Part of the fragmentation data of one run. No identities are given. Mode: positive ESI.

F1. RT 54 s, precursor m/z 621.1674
122.9247, 3
223.0251, 100
251.0314, 3
353.1444, 26
437.1055, 12
453.0794, 3
537.2057, 80

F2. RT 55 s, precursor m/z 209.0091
122.9247, 51
124.9229, 100
209.0094, 54

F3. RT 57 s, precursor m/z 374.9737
122.9247, 100
206.8863, 31
207.0510, 21
223.0251, 90

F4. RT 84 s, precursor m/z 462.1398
140.0019, 3
158.0128, 3
204.0183, 6
207.0807, 3
222.0290, 3
223.0757, 3
261.0759, 3
269.0810, 15
270.0651, 4
271.0964, 4
287.0914, 14
297.0752, 4
315.0861, 100
333.0970, 9

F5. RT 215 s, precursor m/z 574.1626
159.0280, 17
174.0389, 100
291.0698, 8
306.0806, 76

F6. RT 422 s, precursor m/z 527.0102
218.9307, 3
236.9413, 82
254.9518, 100
264.9723, 26
274.9943, 2
282.9828, 50
293.0035, 45
311.0139, 77
316.9078, 5
344.9414, 3
372.9705, 6
401.0018, 22
419.0126, 79
442.0273, 3

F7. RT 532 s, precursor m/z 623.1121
213.0012, 8
236.9414, 45
241.0325, 12
254.9518, 63
264.9724, 21
282.9829, 35
293.0034, 26
311.0140, 42
320.9987, 4
349.0305, 11
367.0412, 19
377.0254, 6
405.0571, 4
423.0674, 100

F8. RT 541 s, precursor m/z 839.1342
172.9525, 10
200.9838, 40
218.9945, 27
252.9190, 9
257.0100, 14
275.0212, 7
280.9500, 13
308.9809, 15
326.9924, 6
365.0082, 13
383.0199, 6
393.0027, 9
421.0356, 5
439.0447, 100

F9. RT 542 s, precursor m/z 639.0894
154.9420, 10
172.9525, 13
182.9732, 13
200.9838, 68
218.9946, 29
252.9187, 14
257.0099, 17
280.9498, 19
308.9809, 20
326.9919, 9
365.0082, 16
393.0030, 11
421.0345, 9
439.0448, 100

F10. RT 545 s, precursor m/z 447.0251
124.9378, 11
170.9797, 15
198.9745, 29
199.9780, 9
200.9786, 10
245.0164, 64
246.0200, 33
247.0210, 43
264.9905, 23
293.0217, 14
321.0165, 11
339.0279, 62
400.9834, 11
447.0255, 100

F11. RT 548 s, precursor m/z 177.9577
91.0543, 35
119.0493, 66
136.9312, 4
150.0551, 6
154.9418, 15
172.9525, 100

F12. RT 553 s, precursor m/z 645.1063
124.9378, 4
170.9796, 10
198.9746, 27
227.0061, 6
245.0165, 100
445.0525, 12

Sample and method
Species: Penicillium
MS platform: Q Exactive
Preparation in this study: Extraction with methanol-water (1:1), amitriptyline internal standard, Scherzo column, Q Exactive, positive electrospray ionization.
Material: fungal Mycelia
Method: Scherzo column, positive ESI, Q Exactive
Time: 24 h
Extract: methanol-water (1:1)
Project: Tomato Endophyte Positive Mode
